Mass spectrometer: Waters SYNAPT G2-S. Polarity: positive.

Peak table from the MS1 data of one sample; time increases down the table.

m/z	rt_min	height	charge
100.949	0.07	3.7e2	-
171.144	0.07	2.6e2	-
307.858	0.07	2.5e2	-
413.268	0.09	3.2e2	-
183.108	0.09	3.2e2	-
317.046	0.09	2.7e2	-
151.915	0.09	4.7e2	-
192.152	0.09	2.5e2	-
167.910	0.10	2.3e2	-
104.001	0.10	4.1e2	-
295.088	0.11	3.4e2	-
279.862	0.11	2.7e2	-
258.880	0.11	2.3e2	-
192.939	0.11	3.7e2	-
307.859	0.11	2.9e2	-
149.017	0.12	3.3e2	-
171.142	0.13	2.9e2	-
156.035	0.14	3.1e2	-
293.105	0.14	2.8e2	-
219.050	0.14	2.6e2	-
295.088	0.15	2.7e2	-
218.861	0.16	3.6e2	-
429.243	0.17	2.7e2	-
217.854	0.17	3.1e2	-
295.083	0.17	2.4e2	-
184.878	0.17	2.4e2	-
258.883	0.21	2.9e2	-
293.105	0.22	2.4e2	-
284.290	0.22	2.4e2	-
191.935	0.23	4.3e2	-
262.853	0.25	2.9e2	-
317.048	0.25	2.5e2	-
284.239	0.25	2.3e2	-
236.933	0.25	2.3e2	-
219.052	0.26	2.7e2	-
156.035	0.26	2.4e2	-
104.001	0.26	3.7e2	-
114.958	0.26	3.2e2	-
268.909	0.27	3.1e2	-
262.856	0.27	2.7e2	-
171.142	0.27	3.1e2	-
317.050	0.28	2.9e2	-
181.927	0.28	2.7e2	-
293.109	0.28	2.6e2	-
197.122	0.29	2.5e2	-
293.105	0.29	2.9e2	-
149.015	0.29	2.7e2	-
429.244	0.29	2.7e2	-
192.934	0.30	2.8e2	-
194.111	0.30	2.6e2	-
171.142	0.30	3.4e2	-
246.858	0.33	3.1e2	-
200.139	0.33	2.9e2	-
94.957	0.33	2.8e2	-
114.958	0.33	2.5e2	-
84.952	0.34	5.8e2	-
191.137	0.34	5.1e2	1
268.906	0.34	2.9e2	-
136.924	0.35	3.1e2	-
295.086	0.35	3.7e2	-
190.927	0.37	3.8e2	-
217.854	0.38	2.6e2	-
139.980	0.38	4.4e2	-
127.972	0.40	2.5e2	-
293.106	0.40	2.3e2	-
104.001	0.40	3.5e2	-
230.885	0.41	4.8e2	-
413.274	0.42	2.5e2	-
116.968	0.43	3.8e2	-
284.235	0.44	3.2e2	-
197.123	0.44	2.4e2	-
214.912	0.45	4.8e2	-
137.957	0.45	2.7e2	-
219.049	0.47	2.6e2	-
281.095	0.47	2.5e2	-
295.083	0.47	2.4e2	-
429.243	0.47	2.5e2	-
201.881	0.48	4.4e2	-
156.035	0.48	3.5e2	-
218.863	0.48	2.4e2	-
268.907	0.48	3.5e2	-
139.980	0.49	3.7e2	-
171.142	0.49	3.8e2	-
140.995	0.49	2.7e2	-
199.175	0.50	2.3e2	-
191.137	0.51	4.5e2	-
200.140	0.51	2.7e2	-
219.052	0.52	2.6e2	-
151.915	0.52	4.6e2	-
195.908	0.52	3.1e2	-
126.979	0.53	2.5e2	-
94.958	0.53	2.3e2	-
230.884	0.53	5.2e2	-
161.088	0.54	2.6e2	-
246.858	0.54	3.2e2	-
413.270	0.55	3.1e2	-
293.107	0.55	2.8e2	-
122.052	0.56	2.4e2	-
295.087	0.57	4.1e2	-
230.885	0.57	3.7e2	-
149.014	0.57	2.6e2	-
151.915	0.59	3.8e2	-
295.084	0.59	4.1e2	-
183.106	0.59	2.6e2	-
191.137	0.62	5.2e2	-
182.954	0.62	2.3e2	-
219.052	0.62	2.4e2	-
192.934	0.63	2.9e2	-
100.949	0.63	2.6e2	-
413.273	0.64	2.4e2	-
104.000	0.64	3.4e2	-
149.016	0.65	3.0e2	-
258.882	0.65	2.4e2	-
161.088	0.65	2.9e2	-
171.142	0.66	4.5e2	-
156.035	0.66	2.7e2	-
317.047	0.66	2.5e2	-
102.005	0.67	3.6e2	-
192.940	0.67	2.4e2	-
413.269	0.68	2.6e2	-
284.238	0.69	2.4e2	-
111.084	0.69	2.4e2	-
104.001	0.69	4.0e2	-
293.107	0.69	2.7e2	-
156.035	0.71	3.0e2	-
191.136	0.72	4.5e2	-
151.915	0.72	3.1e2	-
166.951	0.73	2.7e2	-
429.245	0.74	2.3e2	-
116.967	0.74	2.9e2	-
192.942	0.75	2.9e2	-
284.234	0.75	2.6e2	-
104.000	0.75	3.2e2	-
246.858	0.75	3.2e2	-
138.956	0.75	2.3e2	-
199.174	0.75	2.5e2	-
122.052	0.76	2.4e2	-
193.923	0.77	2.3e2	-
183.106	0.77	3.6e2	-
191.137	0.78	5.3e2	-
214.912	0.78	4.1e2	-
192.152	0.78	2.6e2	-
136.923	0.79	3.1e2	-
284.292	0.79	2.3e2	-
295.086	0.80	3.4e2	-
281.096	0.80	2.5e2	-
100.948	0.80	2.6e2	-
137.956	0.80	2.3e2	-
268.907	0.81	2.6e2	-
171.143	0.82	3.8e2	-
193.924	0.82	3.0e2	-
126.980	0.83	2.6e2	-
295.088	0.84	2.5e2	-
209.921	0.84	2.3e2	-
144.985	0.84	2.3e2	-
111.960	0.84	2.3e2	-
191.138	0.85	3.4e2	-
183.106	0.86	3.4e2	-
317.048	0.87	2.3e2	-
116.966	0.88	2.5e2	-
293.106	0.88	2.3e2	-
137.980	0.91	5.0e2	-
193.924	0.91	2.8e2	-
102.120	0.92	2.8e2	-
111.961	0.92	2.6e2	-
214.912	0.92	4.4e2	-
183.107	0.92	2.8e2	-
190.926	0.93	3.4e2	-
134.935	0.93	2.9e2	-
195.906	0.93	3.0e2	-
104.001	0.94	2.9e2	-
193.925	0.95	2.6e2	-
295.085	0.95	4.0e2	-
194.111	0.95	2.4e2	-
246.858	0.95	2.4e2	-
201.882	0.95	2.3e2	-
183.107	0.96	2.4e2	-
301.077	0.96	4.1e2	-
136.925	0.96	2.4e2	-
295.088	0.97	2.9e2	-
191.137	0.99	4.1e2	-
171.142	1.00	3.9e2	-
137.957	1.00	2.8e2	-
136.923	1.00	3.6e2	-
293.106	1.00	2.7e2	-
201.881	1.01	3.0e2	-
102.005	1.01	3.2e2	-
193.922	1.02	3.1e2	-
281.096	1.02	2.3e2	-
317.048	1.03	3.0e2	-
219.052	1.03	3.4e2	-
137.981	1.03	4.2e2	-
151.916	1.03	3.1e2	-
183.106	1.04	4.2e2	-
100.949	1.04	2.4e2	-
186.914	1.05	2.3e2	-
110.001	1.05	3.8e2	-
127.972	1.05	3.1e2	-
140.955	1.05	2.8e2	-
176.978	1.06	2.4e2	-
